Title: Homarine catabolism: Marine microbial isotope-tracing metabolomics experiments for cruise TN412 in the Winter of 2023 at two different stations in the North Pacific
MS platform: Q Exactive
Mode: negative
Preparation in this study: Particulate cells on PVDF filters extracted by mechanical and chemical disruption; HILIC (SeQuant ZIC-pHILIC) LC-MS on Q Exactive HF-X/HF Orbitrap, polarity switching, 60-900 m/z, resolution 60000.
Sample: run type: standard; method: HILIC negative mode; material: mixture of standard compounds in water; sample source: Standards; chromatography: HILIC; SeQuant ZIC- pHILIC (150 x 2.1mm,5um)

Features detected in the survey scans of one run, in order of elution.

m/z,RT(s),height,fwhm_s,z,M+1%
143.035,160,4.2e4,7,-,-
140.965,160,3.8e4,6,-,-
105.045,162,3.5e5,6,-,-
61.115,162,1.7e5,28,-,-
148.112,162,3.9e4,18,-,-
112.050,162,3.8e4,10,-,-
147.055,162,3.6e4,10,-,-
73.016,164,4.3e4,7,-,-
193.073,166,3.9e4,8,-,-
100.011,167,9.0e4,9,-,-
116.933,168,5.7e4,16,-,-
226.963,168,3.6e4,10,-,-
79.956,168,3.6e4,12,-,-
105.045,169,4.3e5,12,-,-
337.906,169,4.8e4,44,-,-
176.082,169,4.7e4,13,-,-
93.028,169,3.6e4,11,-,-
114.935,170,9.3e4,31,-,-
304.079,171,1.6e5,31,-,-
277.060,171,7.6e4,34,-,-
157.011,171,4.7e4,17,-,-
104.042,171,4.5e4,38,-,-
99.925,171,4.3e4,17,-,-
272.019,171,3.6e4,11,-,-
61.017,171,3.0e5,20,-,-
96.976,171,6.9e4,24,-,-
263.065,173,1.3e5,34,-,-
199.073,173,4.6e4,17,-,-
171.138,174,4.7e4,45,-,-
122.035,175,3.4e5,12,-,-
91.021,175,1.7e5,160,-,-
140.045,175,1.1e5,11,-,-
112.050,175,9.5e4,4,-,-
137.046,175,8.2e4,12,-,-
147.030,175,7.3e4,11,-,-
138.030,175,6.6e4,30,-,-
149.082,175,6.0e4,20,-,-
110.024,175,5.0e4,23,-,-
112.039,175,4.8e4,58,-,-
178.061,175,4.5e4,14,-,-
97.003,175,3.8e4,14,-,-
199.170,175,3.8e4,15,-,-
87.019,175,3.7e4,6,-,-
303.058,177,6.7e4,26,-,-
243.100,177,5.2e4,19,-,-
201.089,177,5.1e4,16,-,-
230.105,177,3.9e4,15,-,-
241.083,178,4.2e5,35,1,13
61.001,178,2.2e5,6,-,-
127.050,178,9.0e4,28,-,-
201.078,178,6.7e4,5,-,-
179.057,178,6.4e4,16,-,-
189.089,178,5.2e4,6,-,-
255.100,178,4.9e4,7,-,-
110.071,178,4.7e4,6,-,-
211.073,178,4.5e4,18,-,-
151.039,178,4.5e4,91,-,-
151.050,178,4.4e4,14,-,-
115.050,178,4.0e4,38,-,-
281.053,178,3.8e4,6,-,-
118.040,179,4.4e5,13,-,-
136.051,179,4.3e5,18,-,-
122.035,179,3.4e5,12,-,-
189.077,179,1.7e5,27,-,-
173.082,179,1.6e5,18,-,-
185.083,179,1.1e5,6,-,-
61.027,179,7.8e4,49,-,-
196.062,179,7.5e4,17,-,-
134.059,179,7.3e4,14,-,-
115.029,179,6.8e4,13,-,-
117.045,179,6.5e4,16,-,-
146.046,179,5.3e4,14,-,-
115.039,179,5.1e4,28,-,-
155.035,179,4.3e4,7,-,-
61.007,179,4.2e4,10,-,-
158.035,179,3.9e4,13,-,-
178.073,179,3.9e4,9,-,-
134.071,180,2.0e5,11,-,-
176.082,180,5.0e4,17,-,-
311.169,180,4.9e4,18,-,-
218.104,180,4.7e4,18,-,-
123.950,180,3.7e4,12,-,-
80.964,181,4.6e5,13,-,-
76.987,181,3.1e5,4,-,-
69.008,181,2.0e5,27,-,-
214.081,181,1.1e5,5,-,-
109.051,181,9.1e4,6,-,-
94.003,181,6.6e4,5,-,-
96.044,181,6.3e4,10,-,-
119.035,181,6.1e4,8,-,-
211.912,181,6.0e4,40,-,-
143.035,181,5.5e4,15,-,-
159.030,181,5.3e4,7,-,-
169.051,181,5.2e4,24,-,-
193.073,181,4.3e4,12,-,-
100.003,181,4.2e4,22,-,-
141.066,181,3.9e4,10,-,-
83.013,182,5.2e4,18,-,-
325.065,182,4.6e4,18,-,-
117.019,183,4.7e4,14,-,-
